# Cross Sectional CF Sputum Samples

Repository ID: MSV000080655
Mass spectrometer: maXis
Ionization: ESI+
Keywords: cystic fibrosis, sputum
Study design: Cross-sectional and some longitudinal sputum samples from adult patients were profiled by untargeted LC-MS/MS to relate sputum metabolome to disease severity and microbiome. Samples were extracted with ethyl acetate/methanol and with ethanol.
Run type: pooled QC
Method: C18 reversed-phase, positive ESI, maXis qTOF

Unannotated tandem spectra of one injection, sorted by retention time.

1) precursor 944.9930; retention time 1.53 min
(193.027 57.78),(244.056 28.13),(302.042 42.96),(440.987 27.34),
(563.223 28.13),(638.923 25.00),(656.754 29.68),(695.701 28.13),
(718.649 44.53),(719.955 26.55),(755.873 44.53),(928.131 42.96),
(930.937 25.00),(944.997 100.00)

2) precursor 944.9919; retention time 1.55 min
(265.085 30.99),(543.202 41.55),(614.869 35.92),(644.003 30.99),
(688.124 28.17),(731.753 28.87),(740.912 26.76),(775.283 33.80),
(809.109 33.10),(822.475 47.18),(854.158 30.99),(861.086 27.46),
(942.100 27.46),(944.998 100.00)

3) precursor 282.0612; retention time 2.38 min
(55.084 13.72),(81.033 17.86),(119.051 14.38),(161.120 15.69),
(182.036 100.00),(183.042 17.21),(200.051 14.60),(202.940 13.72),
(210.036 49.68),(210.069 68.21),(210.123 15.25),(211.071 16.55),
(238.069 55.32),(239.073 17.43)

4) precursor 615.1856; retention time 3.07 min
(301.057 18.51),(323.041 7.43),(337.093 100.00),(338.096 21.88),
(339.099 9.50)

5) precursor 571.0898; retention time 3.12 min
(169.101 5.49),(271.020 5.60),(293.000 14.17),(297.170 5.94),
(298.152 6.74),(301.059 100.00),(302.062 23.66),(303.054 7.31),
(314.976 5.94),(335.040 7.66),(344.978 6.29),(362.995 5.60),
(364.013 5.94),(493.186 6.74)

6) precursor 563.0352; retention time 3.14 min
(292.999 100.00),(294.002 11.87),(294.997 9.86),(311.010 14.66)

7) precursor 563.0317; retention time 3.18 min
(126.005 16.05),(132.997 13.99),(133.055 12.16),(293.000 100.00),
(305.010 12.16),(314.983 12.84),(322.046 12.61),(337.157 15.82),
(342.125 14.22),(363.004 17.20),(387.243 13.07),(402.974 12.84),
(482.276 24.32),(527.176 12.16)

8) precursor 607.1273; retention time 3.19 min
(133.052 11.27),(233.100 10.06),(276.978 9.25),(291.104 9.86),
(295.988 13.07),(298.054 10.86),(337.090 100.00),(337.143 11.07),
(338.100 25.76),(438.033 12.88),(470.763 12.27),(492.960 10.46),
(517.178 10.06),(554.019 13.28)

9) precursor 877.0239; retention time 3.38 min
(129.023 6.53),(191.120 7.03),(195.899 7.03),(306.989 100.00),
(307.990 24.13),(308.984 65.77),(309.991 14.73),(310.983 9.99),
(325.004 7.03),(326.999 6.43),(328.987 8.21),(340.832 6.13),
(344.943 8.51),(590.170 6.92)

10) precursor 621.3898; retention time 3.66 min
(124.049 53.47),(133.057 57.76),(141.011 46.56),(146.069 50.00),
(177.087 84.47),(199.110 48.27),(284.155 49.15),(337.091 100.00),
(339.212 49.15),(365.133 66.36),(412.891 50.00),(437.019 53.47),
(512.992 48.27),(522.209 46.56)

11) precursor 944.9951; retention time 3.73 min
(110.042 45.75),(176.043 49.61),(239.103 50.39),(276.159 44.96),
(386.231 37.20),(448.795 48.07),(558.492 44.96),(606.176 43.43),
(613.210 41.10),(709.036 48.07),(762.249 44.17),(793.731 37.20),
(820.898 41.85),(944.986 100.00)

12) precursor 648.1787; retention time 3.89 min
(113.026 9.70),(221.112 10.13),(240.091 8.84),(333.051 100.00),
(333.107 8.84),(334.054 21.83),(335.048 16.13),(337.094 80.03),
(338.093 22.40),(339.096 12.70),(351.063 8.42),(355.028 14.55),
(395.170 10.41),(474.030 9.27)

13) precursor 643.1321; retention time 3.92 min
(67.889 4.92),(194.965 4.32),(198.835 4.18),(221.120 4.79),
(222.114 4.05),(282.893 4.11),(333.051 100.00),(334.054 24.41),
(334.374 4.86),(335.043 10.93),(337.092 14.43),(355.034 4.52),
(448.054 4.25),(470.819 4.59)

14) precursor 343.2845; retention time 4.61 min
(76.998 11.80),(83.047 11.00),(91.021 13.20),(95.049 12.81),
(105.003 11.80),(120.016 13.20),(137.089 12.60),(183.145 11.80),
(183.161 15.20),(211.995 13.00),(240.213 100.00),(241.214 19.40),
(241.260 12.40),(272.219 11.00)

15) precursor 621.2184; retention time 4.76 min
(130.078 56.55),(132.903 70.67),(191.946 61.98),(229.096 59.81),
(269.027 56.55),(291.932 57.64),(316.169 63.07),(320.966 58.72),
(337.092 100.00),(435.171 57.64),(477.979 70.67),(540.001 89.14),
(558.021 70.67),(605.055 68.50)

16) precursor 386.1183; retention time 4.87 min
(108.011 14.94),(145.047 19.79),(153.052 14.11),(155.989 13.89),
(157.028 17.90),(159.052 15.37),(202.075 20.42),(229.089 100.00),
(230.093 14.53),(231.102 75.15),(247.066 15.16),(305.116 16.85),
(320.136 23.16),(386.113 41.06)

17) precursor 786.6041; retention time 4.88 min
(184.051 100.00),(244.078 11.57),(283.134 12.19),(309.034 11.78),
(321.002 12.81),(337.267 13.84),(410.104 12.19),(584.894 12.19),
(595.291 12.40),(603.530 12.81),(604.550 13.84),(605.552 12.19),
(620.779 15.09),(706.418 12.81)

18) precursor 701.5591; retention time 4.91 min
(123.103 14.76),(184.049 100.00),(185.049 13.78),(306.262 11.65),
(337.259 14.95),(339.281 12.43),(357.714 13.40),(365.254 16.31),
(460.268 12.04),(521.511 15.15),(561.536 14.17),(653.005 12.04),
(697.512 12.04),(701.557 19.62)

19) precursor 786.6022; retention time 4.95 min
(86.061 11.53),(110.039 11.53),(120.051 10.58),(132.958 10.11),
(154.047 9.80),(162.027 10.74),(184.050 100.00),(185.048 12.79),
(265.983 9.80),(352.279 10.58),(354.319 9.95),(379.203 13.59),
(605.545 17.22),(761.448 9.95)

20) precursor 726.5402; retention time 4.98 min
(146.954 12.04),(155.036 13.33),(184.050 17.77),(250.796 12.22),
(268.082 17.59),(286.096 12.78),(292.276 15.37),(336.105 100.00),
(338.262 13.71),(339.274 14.62),(364.280 16.30),(391.012 13.71),
(540.469 13.71),(666.475 20.56)

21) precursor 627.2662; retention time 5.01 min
(222.814 3.20),(268.080 100.00),(269.084 14.89),(286.089 9.22),
(287.091 6.43),(313.120 18.90),(313.175 3.69),(314.126 30.10),
(315.130 9.31),(336.112 6.97)

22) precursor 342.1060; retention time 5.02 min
(212.086 10.63),(268.081 100.00),(269.086 18.42),(276.075 19.87),
(286.095 13.00),(294.086 15.91),(305.063 8.72),(314.075 31.03),
(316.072 14.53),(320.068 9.57),(328.089 43.36),(333.098 20.13),
(334.085 15.98),(342.106 32.67)

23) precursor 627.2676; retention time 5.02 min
(117.917 8.39),(121.005 10.04),(268.080 100.00),(268.124 8.12),
(269.082 52.83),(270.082 13.06),(286.095 20.36),(306.913 8.94),
(313.114 17.05),(314.127 62.60),(334.876 8.25),(336.107 18.85),
(354.046 8.67),(387.936 8.94)

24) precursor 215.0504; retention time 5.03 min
(102.977 19.93),(131.030 19.26),(151.991 19.93),(156.050 14.87),
(156.117 13.17),(167.044 25.00),(181.921 13.85),(184.092 45.26),
(185.094 15.88),(187.101 14.18),(188.109 22.30),(197.098 14.18),
(212.086 100.00),(213.088 13.85)

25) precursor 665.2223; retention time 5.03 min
(114.032 5.47),(136.050 5.19),(182.826 7.10),(214.137 5.47),
(336.108 38.53),(337.105 5.47),(341.220 5.92),(352.084 100.00),
(353.088 27.69),(353.418 6.46),(354.084 12.84),(359.438 6.29),
(430.130 5.10),(476.197 5.55)

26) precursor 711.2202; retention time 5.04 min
(120.055 7.62),(184.051 11.27),(258.831 8.31),(294.032 6.92),
(336.105 27.78),(337.114 8.91),(370.056 6.63),(388.059 11.87),
(398.083 28.88),(399.082 7.03),(416.093 100.00),(417.097 15.14),
(439.111 12.37),(520.275 6.73)

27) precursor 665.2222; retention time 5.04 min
(156.072 15.38),(176.046 15.14),(224.006 17.87),(268.092 15.64),
(289.299 17.61),(305.890 17.37),(316.049 15.88),(336.105 45.17),
(337.114 37.23),(337.260 16.13),(352.085 100.00),(355.082 15.14),
(448.000 18.86),(476.310 16.87)

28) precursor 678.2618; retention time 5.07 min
(76.030 10.48),(97.027 9.43),(129.074 8.83),(184.050 10.48),
(336.108 100.00),(336.173 8.83),(337.116 16.16),(337.220 11.53),
(338.114 17.97),(360.872 10.18),(365.130 10.18),(379.994 8.69),
(409.095 9.43),(486.262 9.73)

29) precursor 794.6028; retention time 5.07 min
(107.978 8.60),(134.976 9.35),(138.026 8.90),(184.051 100.00),
(185.051 30.91),(254.125 9.20),(336.106 12.37),(339.281 10.86),
(485.013 9.05),(496.069 9.80),(544.334 10.86),(605.552 8.75),
(792.586 18.70),(794.607 17.49)

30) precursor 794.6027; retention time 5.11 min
(146.953 10.27),(173.054 9.45),(184.050 100.00),(185.053 12.60),
(203.048 8.76),(226.916 9.73),(336.107 9.04),(345.136 8.76),
(523.609 9.59),(605.553 15.21),(606.557 13.56),(674.246 10.00),
(735.533 11.37),(794.598 13.43)
